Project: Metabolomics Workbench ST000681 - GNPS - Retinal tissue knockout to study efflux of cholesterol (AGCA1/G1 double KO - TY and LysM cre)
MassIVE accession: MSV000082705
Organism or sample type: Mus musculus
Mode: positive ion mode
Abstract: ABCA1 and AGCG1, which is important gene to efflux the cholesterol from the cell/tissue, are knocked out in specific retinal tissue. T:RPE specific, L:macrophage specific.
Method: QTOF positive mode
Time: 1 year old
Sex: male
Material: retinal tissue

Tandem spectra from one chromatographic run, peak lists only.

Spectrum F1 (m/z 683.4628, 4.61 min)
m/z & rel. int. \\
453.1241 & 8 \\
509.1844 & 19 \\
510.1868 & 7 \\
511.1895 & 11 \\
565.2457 & 7 \\
566.2555 & 4 \\
567.2551 & 12 \\
621.3077 & 36 \\
622.3121 & 17 \\
623.3147 & 100 \\
625.3213 & 21 \\
625.4080 & 22 \\
642.3561 & 5 \\
642.4361 & 12 \\
683.4627 & 17 \\

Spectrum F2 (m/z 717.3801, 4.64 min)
m/z & rel. int. \\
97.0765 & 5 \\
223.0529 & 21 \\
271.2049 & 5 \\
279.1140 & 12 \\
335.1762 & 8 \\
397.0598 & 5 \\
453.1234 & 22 \\
509.1860 & 74 \\
565.2478 & 100 \\
717.3796 & 10 \\

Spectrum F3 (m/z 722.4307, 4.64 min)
m/z & rel. int. \\
102.1281 & 18 \\
453.1202 & 4 \\
509.1847 & 15 \\
565.2458 & 18 \\
621.3092 & 73 \\
722.4230 & 100 \\

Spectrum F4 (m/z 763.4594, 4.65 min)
m/z & rel. int. \\
143.1166 & 13 \\
143.1533 & 29 \\
184.0731 & 12 \\
509.1848 & 10 \\
565.2504 & 10 \\
621.3083 & 90 \\
722.4213 & 100 \\
750.5069 & 29 \\

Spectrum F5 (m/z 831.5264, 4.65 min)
m/z & rel. int. \\
143.1180 & 8 \\
143.1531 & 19 \\
184.0737 & 7 \\
509.1848 & 7 \\
565.2499 & 10 \\
621.3082 & 92 \\
722.4183 & 100 \\
750.4702 & 4 \\
750.5093 & 21 \\
763.4412 & 14 \\
763.5636 & 4 \\

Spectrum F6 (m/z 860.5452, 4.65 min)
m/z & rel. int. \\
184.0706 & 4 \\
240.1356 & 6 \\
361.2729 & 36 \\
385.2734 & 28 \\
509.1851 & 8 \\
565.2498 & 11 \\
621.3110 & 82 \\
702.3748 & 5 \\
722.4252 & 100 \\
750.5037 & 33 \\
763.4365 & 6 \\
763.6077 & 8 \\
831.5320 & 8 \\
843.5204 & 6 \\

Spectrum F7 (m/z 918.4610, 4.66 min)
m/z & rel. int. \\
223.9697 & 3 \\
361.2755 & 18 \\
385.2726 & 16 \\
503.1873 & 51 \\
509.1798 & 3 \\
510.1844 & 2 \\
521.1933 & 3 \\
565.2470 & 4 \\
566.2452 & 3 \\
621.3036 & 44 \\
622.3120 & 35 \\
623.3131 & 40 \\
638.3450 & 3 \\
639.3392 & 9 \\
640.3416 & 12 \\
722.4232 & 28 \\
733.4511 & 2 \\
750.5085 & 10 \\
825.4999 & 6 \\
831.4343 & 17 \\
843.5141 & 3 \\
860.5363 & 10 \\
860.6766 & 2 \\
918.4631 & 100 \\

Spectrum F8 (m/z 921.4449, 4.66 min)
m/z & rel. int. \\
301.1411 & 12 \\
361.2721 & 4 \\
385.2732 & 4 \\
503.1858 & 55 \\
621.3091 & 21 \\
622.3131 & 24 \\
623.3142 & 30 \\
639.3371 & 6 \\
640.3458 & 8 \\
643.2908 & 48 \\
722.4295 & 11 \\
831.4287 & 19 \\
918.4658 & 100 \\
921.4506 & 35 \\

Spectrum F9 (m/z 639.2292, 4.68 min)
m/z & rel. int. \\
215.1430 & 6 \\
216.1463 & 5 \\
223.0514 & 11 \\
224.0548 & 7 \\
271.2057 & 10 \\
272.2090 & 14 \\
279.1141 & 14 \\
280.1176 & 12 \\
335.1771 & 18 \\
336.1808 & 20 \\
397.0599 & 6 \\
398.0639 & 5 \\
434.1579 & 4 \\
453.1219 & 17 \\
454.1255 & 19 \\
509.1839 & 39 \\
510.1878 & 49 \\
565.2471 & 26 \\
566.2497 & 73 \\
620.3359 & 7 \\
621.3110 & 19 \\
622.3124 & 100 \\
623.3672 & 11 \\
623.7532 & 9 \\
623.9600 & 12 \\
624.1351 & 12 \\
624.3234 & 7 \\

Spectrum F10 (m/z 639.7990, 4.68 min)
m/z & rel. int. \\
223.0525 & 7 \\
279.1154 & 5 \\
280.1187 & 5 \\
335.1777 & 4 \\
336.1815 & 6 \\
453.1234 & 7 \\
454.1274 & 12 \\
509.1862 & 14 \\
510.1892 & 42 \\
511.1911 & 5 \\
565.2486 & 4 \\
566.2518 & 27 \\
567.2552 & 5 \\
622.3133 & 100 \\
623.3189 & 31 \\

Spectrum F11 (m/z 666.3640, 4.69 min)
m/z & rel. int. \\
453.1235 & 6 \\
454.1259 & 10 \\
509.1828 & 12 \\
510.1842 & 30 \\
511.1918 & 6 \\
566.2516 & 13 \\
621.3089 & 35 \\
622.3135 & 62 \\
623.3168 & 15 \\
659.2672 & 100 \\
666.3665 & 72 \\

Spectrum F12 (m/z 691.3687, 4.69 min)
m/z & rel. int. \\
71.0625 & 14 \\
453.1296 & 7 \\
509.1846 & 15 \\
510.1888 & 22 \\
565.2488 & 7 \\
566.2541 & 8 \\
621.3137 & 51 \\
622.3181 & 38 \\
623.3217 & 12 \\
659.2604 & 100 \\
666.3651 & 97 \\
691.3666 & 22 \\

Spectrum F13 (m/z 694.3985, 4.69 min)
m/z & rel. int. \\
74.0990 & 20 \\
453.1224 & 2 \\
454.1234 & 2 \\
509.1781 & 5 \\
510.1894 & 8 \\
511.1953 & 2 \\
565.2507 & 3 \\
566.2476 & 2 \\
566.2734 & 2 \\
579.5285 & 24 \\
621.3107 & 26 \\
622.3117 & 16 \\
623.3171 & 3 \\
659.2651 & 32 \\
666.3657 & 36 \\
691.3620 & 14 \\
694.3992 & 100 \\

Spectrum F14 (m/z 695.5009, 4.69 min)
m/z & rel. int. \\
74.0986 & 3 \\
131.0866 & 1 \\
133.1055 & 1 \\
385.2722 & 1 \\
453.1269 & 1 \\
509.1860 & 2 \\
510.1932 & 3 \\
511.1872 & 1 \\
565.2487 & 1 \\
566.2430 & 1 \\
579.5353 & 13 \\
580.5361 & 5 \\
621.3069 & 13 \\
622.3168 & 6 \\
623.3047 & 1 \\
623.3305 & 1 \\
659.2659 & 10 \\
666.3653 & 13 \\
691.3713 & 5 \\
695.5023 & 100 \\

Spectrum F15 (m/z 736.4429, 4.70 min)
m/z & rel. int. \\
116.1443 & 12 \\
579.5372 & 7 \\
580.5373 & 6 \\
621.3095 & 6 \\
659.2634 & 6 \\
666.3702 & 7 \\
694.3906 & 28 \\
695.4043 & 17 \\
695.5045 & 100 \\
736.4508 & 10 \\

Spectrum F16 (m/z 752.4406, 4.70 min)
m/z & rel. int. \\
132.1387 & 63 \\
579.5352 & 6 \\
580.5403 & 5 \\
621.3049 & 6 \\
659.2670 & 5 \\
666.3804 & 4 \\
694.3992 & 29 \\
695.4002 & 17 \\
695.5034 & 100 \\
736.4365 & 15 \\
752.4387 & 28 \\

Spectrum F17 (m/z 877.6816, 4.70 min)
m/z & rel. int. \\
143.1197 & 4 \\
143.1536 & 10 \\
509.1845 & 13 \\
565.2423 & 10 \\
579.5417 & 12 \\
580.5480 & 4 \\
621.3145 & 85 \\
622.3042 & 6 \\
663.3339 & 10 \\
666.3663 & 7 \\
691.3690 & 5 \\
694.3987 & 27 \\
695.3961 & 13 \\
695.4269 & 5 \\
695.5042 & 100 \\
736.4255 & 6 \\
736.4449 & 14 \\
752.4412 & 38 \\
752.5914 & 9 \\
764.4225 & 17 \\
764.5248 & 9 \\

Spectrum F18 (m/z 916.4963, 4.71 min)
m/z & rel. int. \\
509.1867 & 7 \\
565.2479 & 9 \\
621.3105 & 100 \\
638.3374 & 31 \\
694.4057 & 8 \\
695.4059 & 5 \\
695.4988 & 28 \\
736.4484 & 4 \\
752.4409 & 9 \\
916.5024 & 6 \\

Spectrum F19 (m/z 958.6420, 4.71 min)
m/z & rel. int. \\
338.3408 & 8 \\
509.1836 & 7 \\
565.2477 & 11 \\
621.3113 & 100 \\
638.3372 & 22 \\
695.5015 & 11 \\
958.6459 & 20 \\

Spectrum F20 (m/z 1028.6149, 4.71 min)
m/z & rel. int. \\
338.3414 & 6 \\
509.1847 & 5 \\
565.2448 & 9 \\
621.3101 & 100 \\
638.3364 & 24 \\
695.5040 & 4 \\
958.6357 & 12 \\

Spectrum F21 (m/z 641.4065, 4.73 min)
m/z & rel. int. \\
453.1208 & 5 \\
509.1851 & 8 \\
511.1920 & 9 \\
512.1948 & 13 \\
567.2538 & 4 \\
568.2576 & 13 \\
621.3105 & 5 \\
624.3193 & 100 \\

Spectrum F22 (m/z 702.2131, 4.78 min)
m/z & rel. int. \\
223.0606 & 23 \\
225.0433 & 3 \\
271.2075 & 4 \\
279.1155 & 7 \\
285.0102 & 9 \\
297.0827 & 10 \\
299.0609 & 15 \\
315.0934 & 4 \\
335.1798 & 3 \\
341.0191 & 2 \\
355.0706 & 52 \\
359.0286 & 22 \\
371.1017 & 58 \\
373.0819 & 3 \\
397.0610 & 5 \\
429.0866 & 42 \\
433.1580 & 5 \\
445.1193 & 44 \\
453.1222 & 18 \\
509.1863 & 38 \\
519.1403 & 3 \\
565.2504 & 11 \\
621.3106 & 46 \\
643.2947 & 4 \\
644.2961 & 3 \\
667.1761 & 12 \\
685.1874 & 2 \\
702.2130 & 100 \\

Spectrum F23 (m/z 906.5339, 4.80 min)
m/z & rel. int. \\
299.0630 & 6 \\
355.0703 & 20 \\
359.0301 & 12 \\
371.1017 & 22 \\
429.0890 & 17 \\
445.1190 & 17 \\
667.1763 & 8 \\
702.2139 & 55 \\
721.5184 & 100 \\

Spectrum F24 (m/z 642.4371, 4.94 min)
m/z & rel. int. \\
458.4192 & 13 \\
592.4518 & 100 \\
625.4130 & 10 \\
642.4423 & 7 \\

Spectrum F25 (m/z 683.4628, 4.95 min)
m/z & rel. int. \\
59.0637 & 6 \\
458.4218 & 8 \\
592.4500 & 100 \\
623.3155 & 5 \\
625.4112 & 26 \\
642.4386 & 13 \\
683.4635 & 61 \\

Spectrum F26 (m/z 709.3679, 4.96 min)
m/z & rel. int. \\
88.1133 & 39 \\
89.1163 & 6 \\
458.4207 & 5 \\
592.4520 & 57 \\
623.3209 & 10 \\
625.4138 & 16 \\
642.4437 & 7 \\
683.3773 & 6 \\
683.4633 & 100 \\
683.5850 & 7 \\

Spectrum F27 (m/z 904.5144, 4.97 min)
m/z & rel. int. \\
207.9983 & 6 \\
592.4500 & 2 \\
683.4712 & 3 \\
697.5213 & 3 \\
709.4189 & 34 \\
719.5006 & 12 \\
817.4788 & 4 \\
904.5107 & 100 \\

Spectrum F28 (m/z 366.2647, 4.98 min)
m/z & rel. int. \\
88.1133 & 100 \\
149.0235 & 14 \\
301.1421 & 74 \\
366.2660 & 7 \\

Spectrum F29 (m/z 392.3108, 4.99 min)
m/z & rel. int. \\
71.0873 & 4 \\
149.0231 & 100 \\
150.0266 & 47 \\
167.0337 & 16 \\
168.0363 & 9 \\
280.1635 & 6 \\
301.1410 & 24 \\
366.2638 & 4 \\

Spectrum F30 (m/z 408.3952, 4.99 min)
m/z & rel. int. \\
149.0234 & 100 \\
150.0267 & 36 \\
167.0342 & 13 \\
279.1614 & 6 \\
280.1614 & 6 \\
301.1419 & 13 \\
391.2872 & 13 \\
392.2915 & 20 \\
